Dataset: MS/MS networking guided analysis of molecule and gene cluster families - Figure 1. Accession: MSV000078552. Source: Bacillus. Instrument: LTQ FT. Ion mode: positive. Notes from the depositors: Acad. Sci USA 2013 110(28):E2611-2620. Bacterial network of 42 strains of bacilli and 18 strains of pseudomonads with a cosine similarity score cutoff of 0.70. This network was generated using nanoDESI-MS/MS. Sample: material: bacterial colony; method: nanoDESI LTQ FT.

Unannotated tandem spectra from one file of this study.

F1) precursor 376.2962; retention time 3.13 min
- moderate, 10-30%: 129.1107	259.2944	286.1894	332.3624
- major, above 30% of base peak: 230.1017	285.2284	357.3487	358.2705	359.2054	367.6694

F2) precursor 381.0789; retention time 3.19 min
- moderate, 10-30%: 250.2028	292.3087	344.3325	364.2433
- major, above 30% of base peak: 202.0759	337.0518	362.1581	363.2381	370.9499	371.9942

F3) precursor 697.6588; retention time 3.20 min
- moderate, 10-30%: 550.3231	568.2485	576.1010	581.3232	654.3440
- major, above 30% of base peak: 527.2749	652.3482	678.2762	679.3073	680.2728

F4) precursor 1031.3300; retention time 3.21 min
- moderate, 10-30%: 688.5957	706.4120	707.2697	850.3105	869.3206	1013.3822
- major, above 30% of base peak: 868.3203	970.2728	971.2965	1012.3075

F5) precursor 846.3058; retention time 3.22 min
- moderate, 10-30%: 689.3559	727.2847	730.3224	731.4028	801.5461	802.4895	810.4717
- major, above 30% of base peak: 827.4889	828.4425	829.3994

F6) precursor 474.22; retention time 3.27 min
- moderate, 10-30%: 345.2939	359.6955	360.3846	429.2850	443.0200	457.3246	465.3351
- major, above 30% of base peak: 455.2783	456.3137	464.5578

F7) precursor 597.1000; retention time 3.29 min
- moderate, 10-30%: 468.3281	481.2186	538.2192	552.4523	566.1204	588.0842
- major, above 30% of base peak: 578.3488	579.3070	580.2744	587.2156

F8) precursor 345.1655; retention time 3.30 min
- moderate, 10-30%: 129.0281	228.1533	264.3087
- major, above 30% of base peak: 197.0885	255.1351	326.1837	327.1974	328.2233	335.1286	335.9871

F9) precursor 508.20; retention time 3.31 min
- moderate, 10-30%: 303.1830	345.3309	379.3511	463.2784	491.3201	498.1180
- major, above 30% of base peak: 347.1905	489.2781	490.2829	499.0726

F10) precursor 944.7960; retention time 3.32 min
- major, above 30% of base peak: 645.5200	867.7716	870.5225	883.2140	899.4508	901.5327	925.3931	926.4592	927.3020	928.1490

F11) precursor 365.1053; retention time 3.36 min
- minor, below 10%: 185.1143	204.2312	306.1730	348.1626
- major, above 30% of base peak: 203.0918	305.1915	347.1061

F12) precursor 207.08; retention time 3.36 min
- moderate, 10-30%: 122.1463	123.0584	178.1488	191.1067
- major, above 30% of base peak: 118.1185	137.1139	161.9801	162.9192	188.0841	190.1688
